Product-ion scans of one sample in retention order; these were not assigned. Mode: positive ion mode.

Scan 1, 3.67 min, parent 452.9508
80.0563  121
87.0454  107
89.0611  905
90.0632  75
102.0690  128
117.0906  65
124.0809  332
133.0870  999
134.0883  67
144.0812  106
146.0945  166
155.1012  339
164.1058  97
166.0926  194
175.0966  72
177.1130  531
178.1169  71
188.1040  113
199.1275  138
215.1283  119
221.1400  230
259.1590  58

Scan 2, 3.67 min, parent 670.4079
87.0461  168
89.0599  912
124.0817  219
131.0720  81
133.0869  999
144.0783  84
155.1008  134
177.1137  706
199.1282  138
221.1104  77
221.1389  372
243.1560  185
265.1661  230
309.1855  119
659.3940  123
659.8826  94
663.9065  110
667.3619  74
667.8970  376
668.3491  72
668.3978  285
668.8962  152

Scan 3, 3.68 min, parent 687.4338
87.0459  79
89.0600  642
102.0678  90
117.0921  75
124.0822  148
131.0719  111
133.0882  876
155.1018  132
175.0981  71
177.1125  318
210.1152  60
221.1418  59
265.1671  64
295.6928  83
670.4550  71
678.9257  361
679.4266  425
679.9220  185
681.3998  87
681.8871  66
685.9033  84
687.4330  999

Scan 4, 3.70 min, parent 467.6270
80.0551  113
89.0604  537
102.0684  75
103.0390  49
124.0803  53
131.0699  49
133.0870  554
146.0957  50
155.1002  121
166.0920  73
177.1141  218
188.1062  61
197.1192  53
199.1266  95
210.1213  53
215.1297  999
216.1350  63
221.1393  107
259.1541  101
303.1822  126
435.2628  264
453.2705  169

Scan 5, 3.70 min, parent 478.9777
80.0565  84
87.0442  83
89.0607  820
102.0690  135
111.0740  42
124.0819  154
133.0871  999
144.0777  65
146.0944  125
155.1000  161
166.0918  87
168.1098  63
175.0953  47
177.1130  491
178.1173  67
188.1053  95
199.1268  178
210.1170  46
221.1399  233
232.1301  61
476.2549  421
477.2580  136

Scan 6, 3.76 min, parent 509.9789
80.0547  121
87.0451  96
89.0605  999
102.0683  283
124.0802  165
133.0871  968
144.0779  78
146.0945  167
155.0999  186
166.0911  98
168.1088  89
177.1139  574
188.1055  96
199.1297  131
210.1170  84
215.1299  544
221.1398  328
243.1536  104
259.1545  102
265.1648  85
309.1893  94
479.2878  92

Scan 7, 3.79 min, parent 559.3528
89.0603  83
125.0970  20
133.0870  91
177.1134  35
197.1185  48
215.1293  999
216.1324  111
217.1325  21
241.1426  22
259.1543  140
303.1826  111
347.2067  49
391.2351  22
479.2892  25
523.3109  165
524.3118  60
541.3233  194
542.3281  59
559.3502  136

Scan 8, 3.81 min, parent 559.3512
89.0603  168
124.0827  21
125.0968  33
133.0870  157
177.1142  72
197.1178  52
215.1293  999
216.1322  124
221.1410  32
241.1476  22
259.1546  96
260.1591  21
303.1824  117
347.2084  51
391.2341  24
523.3120  176
524.3143  46
541.3217  156
542.3258  67
559.3524  127

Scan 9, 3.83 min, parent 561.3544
80.0545  62
89.0605  559
102.0687  70
124.0824  61
133.0875  468
155.1024  86
177.1143  277
188.1052  83
197.1174  73
199.1259  128
215.1302  999
216.1324  125
221.1394  109
243.1555  79
259.1543  174
303.1812  92
347.2037  66
523.3131  230
541.3220  153
542.3206  81
558.3474  385
559.3526  244

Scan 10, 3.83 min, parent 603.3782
89.0607  83
125.0976  20
133.0873  113
177.1137  60
197.1209  48
215.1291  999
216.1331  110
241.1442  20
259.1556  141
303.1819  107
347.2047  48
391.2345  38
435.2580  24
567.3363  215
568.3437  64
585.3488  250
586.3497  84
603.3784  329

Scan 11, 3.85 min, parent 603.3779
89.0605  83
133.0868  98
177.1131  37
197.1179  39
215.1293  999
216.1334  99
221.1391  23
241.1459  27
259.1559  132
303.1819  140
347.2064  57
391.2319  24
479.2854  22
567.3375  170
568.3433  51
585.3467  253
586.3489  82
603.3790  268

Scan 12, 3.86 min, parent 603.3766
87.0450  25
89.0602  107
125.0987  39
133.0878  150
171.1032  22
177.1143  54
189.1126  23
197.1174  31
215.1291  999
216.1319  126
241.1398  37
259.1567  169
260.1589  24
303.1823  123
347.2075  52
479.2860  23
523.3133  22
567.3394  126
568.3378  44
585.3472  172
586.3537  42
603.3788  236

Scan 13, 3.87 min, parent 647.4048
89.0605  91
125.0963  29
133.0871  89
177.1132  38
197.1195  50
215.1289  999
216.1320  113
241.1456  28
259.1542  163
260.1595  36
303.1813  102
304.1890  25
347.2094  82
611.3641  93
612.3686  33
629.3760  108
630.3763  32
647.4047  186

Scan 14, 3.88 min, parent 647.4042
87.0443  24
89.0609  82
125.0985  30
133.0867  119
177.1128  46
197.1187  41
215.1293  999
216.1321  141
217.1366  20
241.1451  32
259.1554  157
303.1797  121
304.1849  25
347.2055  58
435.2625  29
611.3655  129
612.3645  36
629.3738  205
630.3789  69
647.4045  360

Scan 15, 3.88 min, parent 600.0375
80.0560  106
87.0452  174
89.0601  740
90.0640  81
102.0672  75
117.0909  81
133.0872  913
155.0990  134
175.0994  79
177.1133  352
197.1180  70
199.1260  129
215.1292  999
216.1294  114
221.1405  245
243.1532  75
259.1545  131
276.1638  78
303.1801  158
567.3347  96
585.3439  170
598.0350  70

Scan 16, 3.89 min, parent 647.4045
89.0608  78
125.0975  30
133.0858  85
177.1143  30
189.1133  23
197.1179  40
215.1289  999
216.1330  105
241.1452  32
259.1545  179
260.1581  23
303.1809  122
347.2065  68
611.3622  136
612.3698  41
629.3735  212
630.3770  68
631.3793  20
647.4038  384

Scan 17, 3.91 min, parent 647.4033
89.0602  110
125.0974  35
133.0877  94
134.0905  31
177.1133  62
189.1117  24
197.1206  73
215.1294  999
216.1322  135
241.1467  26
259.1556  149
260.1576  31
285.1718  25
303.1796  163
304.1865  25
347.2077  80
435.2625  26
611.3640  106
612.3623  30
629.3776  110
630.3845  36
647.4030  260

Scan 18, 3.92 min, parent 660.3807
89.0619  448
102.0682  71
103.0402  105
115.0751  110
125.0995  143
133.0869  324
157.0854  101
157.1019  73
161.1180  113
166.0916  105
175.1488  86
177.1168  98
185.1186  443
215.1303  999
221.1405  110
232.1373  83
259.1541  170
347.2052  109
625.3523  71
658.3367  78
658.4130  102
660.3831  777

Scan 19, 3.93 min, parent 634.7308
80.0542  144
87.0455  145
89.0608  923
102.0661  159
117.0966  100
133.0869  999
144.0778  118
155.1004  159
161.1221  77
168.1074  127
175.0981  104
177.1142  526
199.1333  101
202.1540  74
203.1286  76
221.1404  371
233.0715  86
243.1512  96
254.1455  94
265.1692  106
295.6900  122
360.8832  80

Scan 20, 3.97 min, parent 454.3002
80.0541  28
109.1037  60
166.0907  38
169.1000  37
177.1037  28
199.1341  999
200.1342  53
207.1243  34
218.8337  28
221.1314  31
229.1438  96
243.1642  63
253.1334  31
283.1790  44
305.1630  31
331.2125  81
376.2357  25
393.2433  27
419.2655  230
437.2413  33
437.2840  47
454.3017  190

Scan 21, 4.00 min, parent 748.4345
89.0616  593
124.0856  91
133.0873  156
155.0842  98
178.1239  91
185.1185  410
197.1146  116
199.1272  114
215.1297  999
229.1204  112
236.1713  100
259.1188  109
259.1597  112
271.1552  230
347.2037  107
417.6978  96
491.1906  105
536.7766  112
617.3338  107
649.3617  167
746.4451  145
748.4306  696

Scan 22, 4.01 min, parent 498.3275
80.0559  24
87.0437  29
89.0597  70
109.1009  27
124.0844  22
133.0876  100
177.1163  62
199.1335  999
200.1387  103
229.1432  141
243.1600  22
331.2106  56
375.2511  23
463.2939  165
464.3035  22
498.3239  164

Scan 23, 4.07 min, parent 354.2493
81.0701  25
89.0600  58
133.1010  20
137.0956  27
143.1075  999
144.1112  172
169.1147  21
173.1325  31
201.0824  27
233.1173  26
293.1412  79
295.1434  21
306.9040  22
311.6885  35
337.2170  53
340.0096  21

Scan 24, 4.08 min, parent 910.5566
87.0440  112
89.0579  83
133.0905  104
147.0984  75
159.1028  110
175.1056  131
175.1512  81
177.1175  373
199.1185  94
215.1284  999
225.1311  69
241.1483  125
257.0508  71
259.1597  314
303.1836  156
315.1990  92
601.2724  77
728.4437  83
805.2672  73
811.5068  83
887.6028  71
910.5612  793

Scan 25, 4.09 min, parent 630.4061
87.0451  63
89.0618  150
109.1026  26
117.0534  28
124.0812  25
131.0744  33
133.0865  65
175.0994  31
177.1158  30
199.1341  999
200.1365  122
221.1382  28
250.1649  27
273.6995  24
353.2179  29
371.2353  30
375.2373  35
507.3146  27
595.3738  91
596.3693  47
613.3784  24
630.4042  383

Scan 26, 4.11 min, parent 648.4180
80.0531  83
87.0440  64
89.0611  139
133.0884  227
155.1075  67
166.0960  55
173.1225  56
175.1019  96
185.1182  71
199.1343  999
200.1369  249
221.1429  51
293.1255  47
323.2009  63
583.0704  59
593.3483  68
595.3672  163
596.3690  96
624.8536  51
630.4074  74
632.9258  52
648.4141  373

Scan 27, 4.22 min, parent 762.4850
80.0545  32
89.0614  52
129.0691  29
131.0766  41
133.0852  136
171.0800  32
177.1130  86
196.1308  30
199.1347  999
200.1355  57
211.1358  30
229.1465  35
243.1549  53
382.1359  33
390.1407  30
560.6717  41
682.2922  49
727.4532  75
728.4548  37
744.3282  32
760.4868  73
762.4837  719

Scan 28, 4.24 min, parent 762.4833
87.0464  26
89.0619  83
95.0868  30
115.0758  31
131.0745  27
131.0878  35
133.0872  153
177.1129  49
199.1337  999
200.1382  113
229.1353  30
285.1743  40
331.2420  25
417.2545  25
583.2432  27
727.4396  37
756.5341  25
759.2911  27
760.2155  26
760.4289  25
760.4827  41
762.4834  587

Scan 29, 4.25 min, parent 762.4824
87.0443  39
89.0595  78
115.0751  44
133.0879  227
145.0942  54
157.0888  31
169.1005  36
177.1115  71
199.1341  999
200.1357  101
270.1818  44
285.1726  31
286.0619  32
317.7082  43
340.2719  39
382.1783  40
420.2653  32
528.2754  36
667.3566  43
720.5989  32
727.4474  63
762.4822  646

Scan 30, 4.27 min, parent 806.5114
75.8988  38
89.0600  212
133.0874  180
142.1003  39
181.1258  72
193.0566  39
199.1344  999
200.1364  76
211.0143  40
222.1489  42
254.1456  40
265.1649  44
267.1586  66
356.1667  41
476.6715  39
549.2907  70
558.8228  41
695.4499  39
771.4744  83
772.4811  49
782.1204  50
806.5115  768

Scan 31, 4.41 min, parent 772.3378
89.0584  277
99.0450  132
133.0872  219
146.0967  119
149.0282  150
177.1134  198
193.0506  224
237.0809  237
244.8260  113
251.0849  127
281.1022  121
341.0711  113
359.0818  192
385.0871  685
395.1580  113
429.1205  999
430.1342  158
473.1356  148
673.3966  111
755.3210  192
768.4383  224
772.3436  619

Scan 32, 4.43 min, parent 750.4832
87.0436  25
89.0624  152
131.0720  38
133.0876  150
143.1080  728
144.1068  31
177.1115  84
221.1409  46
265.1677  31
275.1844  31
279.2342  25
281.2306  26
634.5431  27
680.0362  30
733.4578  110
734.4202  26
734.4673  50
747.2153  29
747.3604  28
748.3813  36
748.4431  30
750.4863  999

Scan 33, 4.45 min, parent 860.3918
89.0589  145
133.0872  301
177.1141  361
193.0529  306
237.0748  216
255.1719  107
281.1037  107
342.0718  125
359.0752  105
369.1597  114
385.0930  729
386.0964  127
429.1195  999
430.1246  277
473.1442  341
517.1788  114
519.1801  107
741.8148  127
759.4759  116
843.3426  185
856.4909  158
860.3987  513

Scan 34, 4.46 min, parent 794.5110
89.0596  80
105.0708  66
133.0887  186
143.1075  999
144.1126  88
145.1035  59
173.1336  69
187.1418  51
449.6833  55
611.2578  57
695.3657  82
699.3188  277
700.3100  54
731.9614  57
750.3181  59
789.4354  55
791.2390  77
791.3094  69
791.3621  55
792.4417  103
792.4835  95
794.5116  899

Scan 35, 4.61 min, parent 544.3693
89.0612  391
117.0696  204
133.0893  645
145.1035  153
157.1247  999
158.1216  207
171.1418  294
174.0725  241
177.1130  210
183.1241  207
204.1841  160
213.1705  153
225.1830  366
226.1902  225
243.1443  157
370.2360  153
507.3534  160
527.3458  163
541.2991  244
542.3010  235
542.3778  166
544.3766  338

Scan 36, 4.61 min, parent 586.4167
89.0610  554
102.0679  160
117.0960  177
119.0891  219
133.0871  780
146.0947  183
157.1236  302
171.1379  238
177.1127  290
195.1225  136
221.1401  160
225.1855  999
226.1889  238
243.1573  147
276.1581  149
345.1682  138
393.2126  174
525.2699  163
551.3777  202
583.2437  368
584.2416  310
586.4126  310

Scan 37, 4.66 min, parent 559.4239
89.0614  190
117.0927  594
118.0938  90
133.0882  317
146.1026  112
161.1251  92
169.1242  140
175.1323  374
194.8948  88
225.1907  122
233.1740  197
243.1576  195
280.1874  83
280.2474  79
309.1889  81
349.2672  79
381.2020  81
417.2828  81
541.3994  999
542.3981  208
557.2907  107
559.4274  424

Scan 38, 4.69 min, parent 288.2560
81.0722  47
86.0992  70
91.0070  64
102.0548  64
109.0638  55
109.1026  102
113.0500  51
123.0856  85
135.1177  43
144.0028  53
149.1371  100
153.1305  194
182.9886  77
186.0285  53
211.1306  64
216.0850  47
227.2127  55
242.2470  175
270.2412  60
283.8289  49
286.3119  49
288.2550  999

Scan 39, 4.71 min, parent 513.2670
83.0931  60
85.0649  84
89.0606  55
90.0640  52
109.1024  54
144.0763  58
150.1397  61
167.0319  57
223.0971  52
225.1857  52
241.1802  155
268.7816  61
317.7139  61
395.2608  67
414.0078  58
414.2636  54
451.1987  72
453.2292  69
498.2934  54
510.2579  89
511.2639  119
513.2687  999

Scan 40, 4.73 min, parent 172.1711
83.0507  33
88.0773  101
115.1116  22
126.1026  21
127.1110  46
130.9801  30
150.0138  32
172.1706  999

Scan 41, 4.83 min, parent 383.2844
171.1395  999
172.1429  119
365.2545  152
366.2569  31

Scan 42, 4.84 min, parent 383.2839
171.1391  999
172.1427  125
365.2543  174
366.2596  35

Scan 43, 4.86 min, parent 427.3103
133.0864  21
171.1391  999
172.1427  119
409.2805  166
410.2839  46
427.3053  21

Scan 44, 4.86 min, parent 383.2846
171.1392  999
172.1425  111
365.2535  110

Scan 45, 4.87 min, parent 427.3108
89.0604  21
171.1392  999
172.1427  114
409.2805  180
410.2834  52
427.3078  23

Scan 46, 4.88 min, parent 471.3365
89.0602  30
133.0874  35
171.1395  999
172.1429  112
453.3069  172
454.3103  53
469.2055  28
471.3353  42

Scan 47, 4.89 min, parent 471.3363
89.0607  30
133.0869  30
171.1393  999
172.1429  114
177.1128  20
453.3067  156
454.3098  43
471.3353  35

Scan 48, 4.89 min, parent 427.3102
133.0874  22
171.1393  999
172.1427  142
409.2784  152
410.2832  56
427.3106  23

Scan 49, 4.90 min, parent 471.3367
89.0604  32
133.0873  32
171.1394  999
172.1427  104
453.3065  172
454.3102  53
471.3359  41

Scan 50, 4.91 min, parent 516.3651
89.0605  42
133.0872  42
171.1393  999
172.1425  109
177.1134  21
497.3323  186
498.3355  48
514.3591  227

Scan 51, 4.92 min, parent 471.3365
89.0607  29
133.0874  36
171.1394  999
172.1423  116
453.3068  170
454.3106  54
471.3345  34

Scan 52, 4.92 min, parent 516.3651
89.0607  43
133.0874  41
171.1394  999
172.1428  113
177.1133  25
497.3328  186
498.3367  45
514.3595  233

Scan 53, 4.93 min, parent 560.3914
89.0607  44
133.0871  56
171.1393  999
172.1427  111
177.1130  28
541.3586  232
542.3615  62
558.3848  500
560.3903  35

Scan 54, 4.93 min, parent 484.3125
103.0409  32
171.1397  999
172.1436  104
467.2838  44
484.3113  175

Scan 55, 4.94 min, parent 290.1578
139.0525  43
152.0638  30
154.0628  24
161.0683  77
163.0252  36
171.1395  291
172.1436  27
174.0749  192
189.0434  43
196.0870  35
207.0558  130
208.0576  33
218.0477  32
218.1011  73
227.1063  51
231.0549  30
233.0699  102
242.2535  27
251.0791  237
268.1440  61
277.0952  86
290.1579  999

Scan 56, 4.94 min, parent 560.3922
89.0603  49
133.0866  60
171.1393  999
172.1425  112
177.1135  28
541.3591  240
542.3624  62
558.3850  506
560.3921  30

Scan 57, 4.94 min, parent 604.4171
89.0606  53
133.0873  64
171.1395  999
172.1427  117
177.1129  23
585.3850  147
586.3878  40
602.4115  481
604.4180  31

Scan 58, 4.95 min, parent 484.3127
103.0398  34
171.1394  999
172.1424  125
467.2812  68
468.2936  28
484.3127  153

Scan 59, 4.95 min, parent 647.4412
89.0605  71
133.0872  77
171.1393  999
172.1425  102
177.1145  28
629.4113  109
630.4140  36
647.4410  172

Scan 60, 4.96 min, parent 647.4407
89.0603  64
133.0874  75
171.1393  999
172.1429  106
177.1136  34
629.4105  170
630.4133  60
647.4409  262

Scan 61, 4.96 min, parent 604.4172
89.0607  61
133.0870  57
171.1395  999
172.1427  115
177.1140  26
585.3846  151
586.3886  48
602.4114  517
604.4163  33

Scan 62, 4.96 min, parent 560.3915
89.0606  47
133.0873  55
171.1395  999
172.1427  120
177.1138  30
541.3591  183
542.3635  43
558.3856  398
560.3912  21

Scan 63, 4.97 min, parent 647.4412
89.0606  62
133.0869  63
171.1392  999
172.1426  102
177.1134  26
629.4102  112
630.4149  35
647.4405  181

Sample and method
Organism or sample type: Homo sapiens
Mass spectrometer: maXis
Study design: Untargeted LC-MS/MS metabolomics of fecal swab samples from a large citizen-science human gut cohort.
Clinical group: unhealthy (not otherwise specified)
Material: feces
Extract: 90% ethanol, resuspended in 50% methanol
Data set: AmericanGut3K dataset
